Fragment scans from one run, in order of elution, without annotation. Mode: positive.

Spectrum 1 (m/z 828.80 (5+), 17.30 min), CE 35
511.00:7
737.97:26
739.12:7
802.52:15
806.01:17
806.62:24
940.76:6
942.24:6
947.13:39
948.00:6
971.76:26
975.26:22
975.89:54
976.56:46
978.64:12
979.60:12
982.89:7
1000.13:7
1003.05:38
1003.77:18
1007.48:100
1008.20:78
1008.98:21
1256.29:12
1257.15:8
1262.47:22
1263.18:11
1305.26:10

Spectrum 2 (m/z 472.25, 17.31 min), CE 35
165.21:3
220.14:3
222.11:47
223.24:5
293.36:7
310.35:10
382.54:5
383.27:25
384.24:9
397.38:10
398.36:4
401.29:17
402.34:4
453.47:6
454.32:45
455.27:100
456.25:26

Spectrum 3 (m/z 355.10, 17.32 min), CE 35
145.14:3
163.02:100

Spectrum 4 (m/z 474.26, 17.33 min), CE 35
165.17:8
222.17:100
223.21:13
236.21:7
293.28:4
310.23:7
383.20:8
384.22:5
397.25:4
401.31:7
454.36:15
455.39:43
456.35:22
457.30:20
458.39:4

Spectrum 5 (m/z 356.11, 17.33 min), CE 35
163.03:100
164.12:8

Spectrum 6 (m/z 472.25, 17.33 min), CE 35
165.18:5
222.16:47
223.28:5
234.19:4
293.41:9
310.30:12
373.31:3
382.19:4
383.19:22
384.22:9
397.18:15
398.25:4
401.27:19
402.28:4
453.34:5
454.47:52
455.33:100
456.32:33
461.87:4

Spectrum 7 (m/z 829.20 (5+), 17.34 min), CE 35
510.94:22
600.82:10
737.77:31
738.53:30
799.35:9
802.57:9
806.35:55
807.21:15
931.67:8
939.74:12
943.05:8
947.19:44
948.25:14
962.98:8
967.09:8
968.40:10
971.41:34
975.89:87
976.78:51
978.80:26
979.45:27
980.16:9
1003.30:70
1007.32:41
1008.05:100
1256.65:14
1262.33:26
1263.06:21

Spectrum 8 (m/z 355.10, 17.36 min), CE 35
163.09:100

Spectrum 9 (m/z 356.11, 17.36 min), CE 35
163.07:100
164.14:9

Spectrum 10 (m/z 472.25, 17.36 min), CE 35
222.16:34
223.20:3
293.20:5
310.25:8
373.21:5
383.25:16
384.32:7
397.24:11
398.27:3
401.31:11
453.46:3
454.38:39
455.32:100
456.27:26

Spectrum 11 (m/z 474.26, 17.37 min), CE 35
165.14:8
222.16:91
223.22:11
234.14:3
236.16:8
293.35:7
310.28:11
373.35:4
383.27:13
384.26:6
397.27:10
398.28:5
401.21:13
402.24:4
454.47:52
455.32:100
456.29:40
457.27:19
458.28:4

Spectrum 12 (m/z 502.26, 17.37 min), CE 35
193.13:5
218.26:9
220.32:6
222.17:18
234.19:3
236.19:13
237.23:4
250.20:51
251.42:10
252.31:23
253.26:6
269.20:6
291.31:23
292.32:6
293.33:16
310.27:100
311.27:19
321.31:3
336.31:6
340.22:3
366.32:3
470.35:53
471.35:14
484.29:7
485.34:16
486.41:5

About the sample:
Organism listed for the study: Solanum melongena
Acquired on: LTQ-FT (Thermo Fisher Scientific)
Sample: organism: Solanum melongena; tissue: peel of fruit; cultivar: Senryounigou
Dataset: Comparison of metabolites among eggplant fruit tissues
